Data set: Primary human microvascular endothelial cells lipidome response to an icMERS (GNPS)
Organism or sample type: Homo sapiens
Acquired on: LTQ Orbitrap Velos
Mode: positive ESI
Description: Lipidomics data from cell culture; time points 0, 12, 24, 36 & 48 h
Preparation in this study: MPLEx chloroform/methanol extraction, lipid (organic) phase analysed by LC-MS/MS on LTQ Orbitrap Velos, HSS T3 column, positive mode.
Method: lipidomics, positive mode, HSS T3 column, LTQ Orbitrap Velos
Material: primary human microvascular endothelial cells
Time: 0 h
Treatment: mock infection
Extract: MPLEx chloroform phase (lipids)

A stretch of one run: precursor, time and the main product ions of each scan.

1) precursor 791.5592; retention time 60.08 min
606.610:100 184.054:18 605.601:11 610.615:7 611.642:6 185.084:5 262.234:4 186.051:3

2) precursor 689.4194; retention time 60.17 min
577.381:100 633.443:84 521.318:54 465.256:5 184.073:5 576.372:4 520.308:4 109.101:4 95.085:3 123.118:3

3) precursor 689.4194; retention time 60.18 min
633.525:100 577.459:12 671.754:10

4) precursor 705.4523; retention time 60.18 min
184.074:100 705.462:39 541.796:26 203.938:25 263.276:24 465.856:24 572.544:24 580.212:23 374.013:23 192.000:22 544.668:21

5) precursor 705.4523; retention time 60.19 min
687.677:100 184.125:84 392.334:65 393.311:63 686.759:41 564.747:34 647.626:15 649.528:12 185.007:10 617.742:9 645.816:8 559.777:8 563.999:7 659.793:6

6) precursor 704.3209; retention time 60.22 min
392.331:100 184.127:84 686.720:60 563.620:40 313.278:25 365.332:19 685.706:18 687.715:14 185.142:11 667.911:8 364.326:7 432.531:7 545.825:7 606.622:6

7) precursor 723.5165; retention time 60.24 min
664.540:100 667.606:92 184.125:56 706.402:46 705.788:45 371.163:41 373.129:37 185.038:24 663.550:19 704.775:16 372.120:14 576.553:13 575.563:11 186.031:11

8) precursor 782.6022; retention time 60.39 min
641.701:100 392.355:35 391.351:33 393.344:27 390.360:26 764.715:12 394.322:11 723.591:6 389.397:5 640.989:5 763.734:4

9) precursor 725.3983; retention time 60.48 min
707.733:100 364.272:96 365.344:65 362.257:35 627.674:32 669.712:31 361.350:28 708.602:26 706.773:23 666.835:21 601.669:13 681.627:13 666.114:12 668.653:12

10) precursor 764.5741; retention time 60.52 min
184.074:100 102.128:88 185.077:23 294.316:17 295.319:14 186.078:7

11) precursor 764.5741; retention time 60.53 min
579.587:100 184.065:70 294.307:17 185.125:15 295.334:14 721.625:13 186.106:8 623.635:7 365.444:6 746.761:5 639.718:4 378.313:4 706.858:4 663.522:3

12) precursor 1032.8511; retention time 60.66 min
309.279:100 281.248:36 133.086:12 413.702:7 650.316:7 947.832:7 1016.019:6 375.101:6 410.935:6 522.920:6 286.982:6 563.591:5 152.833:5 270.276:5

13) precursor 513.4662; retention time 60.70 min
201.105:100 173.070:29 496.478:13 495.499:12 243.143:9 202.096:8 219.062:7 145.120:5 470.342:4 494.503:3 478.530:3

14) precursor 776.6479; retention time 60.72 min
184.064:100 733.628:68 185.050:21 635.624:11 392.286:7 186.091:6 653.671:5 758.748:4 385.275:3 591.617:3

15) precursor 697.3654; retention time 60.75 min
323.331:100 680.308:81 340.000:29 305.365:23 679.119:7

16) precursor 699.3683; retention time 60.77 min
682.167:100 323.336:50 324.390:27 426.465:25 680.755:23 325.352:22 342.104:16 425.363:14 475.290:14 551.835:13 453.473:12 454.429:12 305.328:9 411.398:8

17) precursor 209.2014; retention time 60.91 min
149.039:100 191.076:80 167.118:45 182.237:4

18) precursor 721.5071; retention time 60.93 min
184.073:100 663.533:36 703.863:32 371.120:20 580.775:19 704.845:18 185.058:8 686.599:7 606.622:6 613.784:6 702.699:5 634.707:5 597.721:5 490.534:4

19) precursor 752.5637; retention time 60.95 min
709.570:100 392.312:45 364.316:13 361.335:11 734.731:9 184.079:8 611.597:7 389.327:6 185.040:4 589.636:4 386.299:3 186.141:3

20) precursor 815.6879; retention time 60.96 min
184.060:100 797.743:29 185.039:26 186.046:9 630.718:4

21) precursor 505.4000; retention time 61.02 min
487.521:100 486.826:17 469.538:13 447.419:13 151.161:11 109.106:10 446.533:8 309.367:7 207.250:7 281.145:7 488.495:6 295.209:6 449.530:6 193.199:5

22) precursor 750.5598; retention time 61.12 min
184.067:100 185.053:28 626.735:22 186.123:6 390.366:5 364.327:4 663.588:4 732.770:3

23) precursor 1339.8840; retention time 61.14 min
774.819:100 1118.880:79 1322.067:43 971.676:31 632.732:30 1136.807:23 956.934:22 843.781:19 853.758:16 1057.859:15 1177.931:14 955.963:14 788.767:13 606.615:13

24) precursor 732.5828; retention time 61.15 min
591.593:100 393.324:24 392.346:15 394.281:14 714.621:12 365.299:10 364.284:8 340.322:6 366.280:5 184.072:5 339.298:4 341.312:4 368.329:3

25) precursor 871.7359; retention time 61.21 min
686.711:100 812.689:54 813.755:44 688.657:16 853.952:11 633.426:7 811.670:5 685.826:5 689.756:4

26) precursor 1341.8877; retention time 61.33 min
1324.145:100 774.649:47 1121.037:40 1139.047:24 775.842:23 973.673:21 976.977:21 958.760:19 776.827:17 1165.807:17 874.882:15 634.679:15 368.245:14 672.425:14

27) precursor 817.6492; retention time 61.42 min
184.064:100 185.068:21 632.646:16 799.780:9 186.116:5

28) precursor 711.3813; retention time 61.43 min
337.335:100 694.481:41 319.328:27 340.032:25 693.858:25 587.746:4 655.616:4 692.754:3 565.702:3

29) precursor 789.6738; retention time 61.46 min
184.055:100 185.046:19 771.742:17 186.052:7

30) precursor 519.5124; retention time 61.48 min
519.505:100 137.133:76 109.101:68 123.117:67 501.504:59 183.138:58 95.085:46 151.148:44 111.117:38 97.101:38 165.164:35 179.180:27 225.186:23 165.128:21

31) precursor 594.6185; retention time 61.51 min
576.658:100 577.676:48 338.418:9 342.401:8

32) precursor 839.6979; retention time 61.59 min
184.034:100 469.524:37 780.594:35 821.718:29 468.550:22 654.597:18 779.667:14 470.503:9 656.688:6

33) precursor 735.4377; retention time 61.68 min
379.374:100 361.376:42 718.293:40 322.005:30 184.108:14 594.707:4 716.622:4

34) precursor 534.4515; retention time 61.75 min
516.614:100 517.572:13 450.535:11 296.307:11 310.365:10 515.732:9 324.371:9 380.373:9 282.310:8 268.332:8 393.399:8 478.487:8 464.658:7 488.653:7

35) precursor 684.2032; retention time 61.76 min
341.019:100 359.029:98 355.071:76 221.085:49 429.090:47 225.044:33 149.045:33 285.010:22 281.052:18 239.096:18 400.986:17 299.062:16 475.004:9 267.000:7

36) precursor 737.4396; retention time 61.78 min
379.426:100 720.381:94 381.430:59 363.447:21 324.084:20 322.045:17 323.029:15 719.150:14 591.696:10 613.753:10 661.061:6 679.604:6 639.909:5 184.150:4

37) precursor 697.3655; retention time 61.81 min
323.359:100 680.117:86 311.320:48 340.223:32 678.740:27 641.608:21 305.332:16 566.716:8 312.315:6 639.780:4 660.950:3 640.673:3

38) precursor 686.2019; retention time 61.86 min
343.016:100 361.027:97 359.029:91 341.018:84 355.071:71 221.085:70 357.069:69 149.045:64 431.088:58 360.029:50 342.019:48 225.043:48 356.071:35 285.010:27

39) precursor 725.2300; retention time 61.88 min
364.280:100 707.653:65 669.646:59 706.668:38 365.276:37 361.325:34 452.447:32 425.373:30 578.615:29 708.548:29 627.747:22 451.474:21 453.419:20 362.373:20

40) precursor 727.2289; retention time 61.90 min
709.587:100 586.679:30 419.269:28 309.257:28 363.267:24 475.352:22 364.271:21 388.386:20 669.763:20 671.643:19 670.624:18 454.415:14 365.393:13 683.712:12

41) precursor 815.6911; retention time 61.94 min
184.073:100 797.755:29 185.071:25 630.707:12 186.079:7

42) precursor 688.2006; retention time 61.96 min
343.016:100 361.026:94 357.068:78 223.081:49 221.085:48 362.027:45 345.014:45 149.045:45 363.024:45 359.059:42 359.040:40 431.088:40 342.018:39 344.017:39

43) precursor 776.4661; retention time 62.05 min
184.074:100 652.602:27 185.077:16 186.078:4 125.000:3

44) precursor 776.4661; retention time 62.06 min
635.667:100 652.686:43 184.040:19 634.685:16 591.573:7 633.679:6 185.078:4 392.277:4

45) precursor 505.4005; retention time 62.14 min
487.529:100 339.377:83 338.276:35 151.173:19 123.064:18 235.259:10 137.156:8 488.501:8 447.473:7 291.359:7 179.204:7 445.440:6 446.653:6 421.489:5

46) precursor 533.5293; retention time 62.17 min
533.526:100 123.117:72 113.060:67 109.101:63 137.133:60 151.148:50 155.107:46 95.085:43 515.519:37 137.097:30 97.101:29 111.117:28 179.144:27 169.122:27

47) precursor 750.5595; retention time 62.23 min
184.051:100 390.258:52 364.235:46 732.692:32 185.042:26 387.354:19 609.609:19 626.634:17 451.482:15 361.355:13 733.706:11 565.648:10 603.599:10 479.506:7

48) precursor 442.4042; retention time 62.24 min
382.455:100 423.876:99 425.409:57

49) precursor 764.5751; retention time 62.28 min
491.383:100 467.360:61 575.517:45 579.538:42 184.054:29 747.667:14 729.760:9 493.305:9 465.394:7 746.734:7 266.254:6 185.053:6 255.281:6 256.264:3

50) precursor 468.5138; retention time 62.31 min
296.349:100 212.265:68 352.435:31 356.441:7

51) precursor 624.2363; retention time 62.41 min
221.085:100 225.043:65 149.045:39 295.104:37 239.095:37 281.052:28 299.062:25 207.033:14 369.123:12 355.071:9 147.066:8 167.056:7 313.115:4 209.012:4

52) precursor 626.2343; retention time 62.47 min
221.085:100 225.043:66 149.045:52 239.095:40 223.081:39 227.040:28 222.085:27 295.103:25 297.101:22 281.051:21 299.062:19 226.043:18 241.092:16 283.049:15

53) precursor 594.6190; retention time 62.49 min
576.644:100 577.720:31 310.358:9 338.374:9 324.384:8 562.599:6

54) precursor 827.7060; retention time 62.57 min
184.064:100 810.801:28 185.054:16 687.756:12 785.600:6

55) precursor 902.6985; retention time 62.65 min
184.061:100 761.837:14 717.841:13 884.899:11 885.929:10 842.847:10 616.604:9 843.741:8 844.777:6 884.055:5 620.376:4 603.645:4 226.182:4 866.937:3

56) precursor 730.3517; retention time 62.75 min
392.300:100 364.261:50 712.683:43 711.803:22 339.273:19 367.309:18 713.586:17 589.645:12 340.374:11 418.298:10 352.419:9 353.388:9 184.097:8 695.629:7

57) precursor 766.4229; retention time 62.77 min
184.074:100 294.316:84 295.319:83 264.268:11 102.127:9 641.613:8 563.259:7 642.598:7 666.840:6 666.710:6 656.603:6 673.660:6 330.035:6 126.113:6

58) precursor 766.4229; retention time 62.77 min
625.569:100 641.673:37 748.763:32 723.531:28 581.586:21 749.617:20 642.703:17 183.946:16 586.691:13 309.311:12 668.496:11 731.733:10 482.367:9 510.521:8

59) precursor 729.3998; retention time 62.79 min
353.390:100 352.415:91 712.549:65 711.904:59 335.378:37 711.081:20 354.397:19 342.107:18 343.089:14 333.355:14 344.051:10 669.827:10 671.842:8 340.012:6

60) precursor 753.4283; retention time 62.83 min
392.330:100 393.320:86 735.718:72 364.258:42 734.728:36 390.327:36 365.324:31 361.296:27 612.598:25 697.684:23 362.328:22 696.696:17 736.536:15 389.372:14

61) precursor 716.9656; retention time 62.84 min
184.074:100 698.690:13 374.986:9 575.503:8 213.947:6 98.107:5 90.860:5 165.165:5 586.258:5 123.117:5 559.933:5 247.766:5 472.987:5 247.029:5

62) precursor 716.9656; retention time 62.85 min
698.817:100 699.658:68 184.036:26 587.626:23 661.641:23 609.508:20 656.728:19 657.733:17 610.261:16 575.616:14 671.746:13 627.410:13 658.752:13 680.620:13

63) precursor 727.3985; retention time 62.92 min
710.350:100 351.357:91 353.432:58 709.427:25 342.088:25 352.373:25 340.071:11 340.961:9

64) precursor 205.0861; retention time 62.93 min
175.912:100 167.844:83

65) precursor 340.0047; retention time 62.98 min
276.078:100 263.058:32 130.967:14 295.153:11 197.051:9 219.116:8 296.252:5 137.182:5 169.128:5 321.259:3

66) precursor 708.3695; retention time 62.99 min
184.074:100 185.077:22 607.393:19 551.328:13 663.453:8 339.326:8 186.077:7 690.517:5 457.301:4 680.237:4 202.788:3 495.267:3 459.357:3

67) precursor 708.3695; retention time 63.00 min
663.431:100 690.698:86 184.122:38 689.635:29 691.737:28 351.432:23 673.784:22 339.705:18 651.756:13 652.640:12 672.839:11 185.147:9 567.732:9 650.933:7

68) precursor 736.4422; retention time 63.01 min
184.074:100 185.079:45 656.784:20 506.343:20 619.519:18 442.855:17 437.157:17 154.939:17 573.749:16 478.467:15 119.913:15 478.502:15

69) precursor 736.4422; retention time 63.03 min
719.260:100 380.393:97 322.021:93 184.085:64 379.417:40 323.088:25 361.412:17 717.869:13 185.068:12 551.650:5 186.088:5 700.825:5 449.517:4 701.827:4

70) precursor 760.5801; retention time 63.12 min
183.995:100 311.301:14 283.275:11 619.667:9 742.740:7 447.357:5 741.764:4 365.283:3 364.275:3

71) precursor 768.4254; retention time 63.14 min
627.625:100 750.828:13 184.067:10 709.526:7 725.638:5 712.664:4 749.881:4 378.379:4 392.314:4 711.675:3 751.637:3

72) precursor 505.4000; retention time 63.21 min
487.533:100 486.667:16 488.572:16 151.193:13 283.349:13 469.411:10 123.147:9 337.416:7 223.137:7 165.162:7 191.174:6 449.507:6 435.484:5 206.239:5

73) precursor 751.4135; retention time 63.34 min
734.442:100 340.007:31 733.822:16 377.347:14 371.022:13 732.968:9 594.179:9 608.298:8 372.102:8 636.265:7 390.255:7 552.177:6 364.336:6 650.365:6

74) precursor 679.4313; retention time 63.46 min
623.376:100 567.276:34 661.721:21 660.759:7 662.641:5 511.270:5

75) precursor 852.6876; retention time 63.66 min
184.090:100 711.732:92 835.431:11 793.746:9 483.687:4

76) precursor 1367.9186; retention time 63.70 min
802.784:100 1146.885:50 1349.989:36 660.736:28 911.031:23 984.595:20 1164.716:19 1324.857:18 1349.287:15 857.738:14 566.608:12 969.209:11 1303.985:11 836.845:11

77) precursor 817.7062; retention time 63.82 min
184.045:100 799.741:29 185.050:25 186.036:10

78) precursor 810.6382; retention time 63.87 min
669.673:100 472.341:40 390.281:31 421.360:15 792.712:14 418.280:11 339.294:6 184.051:6 630.641:5 449.396:5 498.418:5 751.588:5 446.356:4 450.400:4

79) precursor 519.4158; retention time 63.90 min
501.558:100 461.483:31 435.521:17 393.421:15 477.536:11 123.025:10 165.080:8 151.193:8 483.526:7 309.380:7 419.459:7 500.740:7 225.164:6 267.172:6

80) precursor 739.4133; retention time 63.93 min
365.341:100 722.229:53 347.350:29 339.986:26 614.710:13 615.842:11 720.783:8 370.413:7 619.803:6 593.726:5 264.271:4 683.668:4 606.712:4 337.347:4

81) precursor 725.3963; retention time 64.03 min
351.337:100 707.847:30 333.346:30 708.470:26 340.027:21 706.657:13 669.498:8 365.363:5 364.375:4

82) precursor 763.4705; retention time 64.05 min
407.416:100 389.410:47 746.542:24 322.025:22 184.079:22 622.706:10 745.839:9 621.730:8 578.611:6 185.076:3 620.750:3 744.709:3

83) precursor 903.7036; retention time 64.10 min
184.031:100 887.004:11 844.889:11 845.829:8 592.512:6 763.787:5 869.984:5 887.979:5 886.017:4 721.860:4 185.102:4

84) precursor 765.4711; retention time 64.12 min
407.440:100 409.477:74 748.361:72 408.462:43 322.009:23 580.716:18 324.082:18 747.271:15 619.719:14 641.736:12 746.393:11 667.651:10 323.105:9 709.685:6

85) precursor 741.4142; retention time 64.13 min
724.184:100 468.475:41 467.446:30 347.387:27 366.428:22 552.658:16 342.079:15 340.144:13 348.422:13 722.969:13 685.748:10 454.440:9 341.117:8 639.673:7

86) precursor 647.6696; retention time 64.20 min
629.654:100 289.228:51 341.342:42 363.320:16 630.721:14 611.684:12 271.281:9 591.517:9 193.170:8 205.169:5 179.165:4 165.166:4 601.813:4 153.185:3

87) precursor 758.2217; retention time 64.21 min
281.051:100 299.062:92 341.018:70 149.045:69 359.029:69 415.037:63 355.070:53 221.085:50 225.043:33 239.095:21 429.089:20 344.977:19 184.074:17 285.010:14

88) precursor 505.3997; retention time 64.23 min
487.516:100 488.566:21 417.177:13 486.548:11 125.162:10 469.541:9 435.493:9 447.736:7 207.189:6 283.103:6 281.109:6 111.132:5 291.347:5 301.140:5

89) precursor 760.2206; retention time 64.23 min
184.074:100 281.051:31 299.062:26 149.045:24 417.036:20 221.085:18 359.029:15 355.070:15 283.048:14 341.018:14 415.037:14 343.016:13 361.027:12 301.059:12

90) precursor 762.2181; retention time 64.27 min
184.074:100 149.045:17 283.048:14 301.060:13 343.016:10 361.027:10 185.077:10 281.052:10 299.062:10 221.085:9 417.036:8 282.052:7 357.068:7 300.063:6

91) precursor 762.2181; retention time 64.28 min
620.766:100 184.048:93 507.166:91 283.126:84 505.176:75 506.163:60 281.079:55 431.152:50 621.708:49 577.680:46 433.217:37 282.067:33 430.076:26 504.205:23
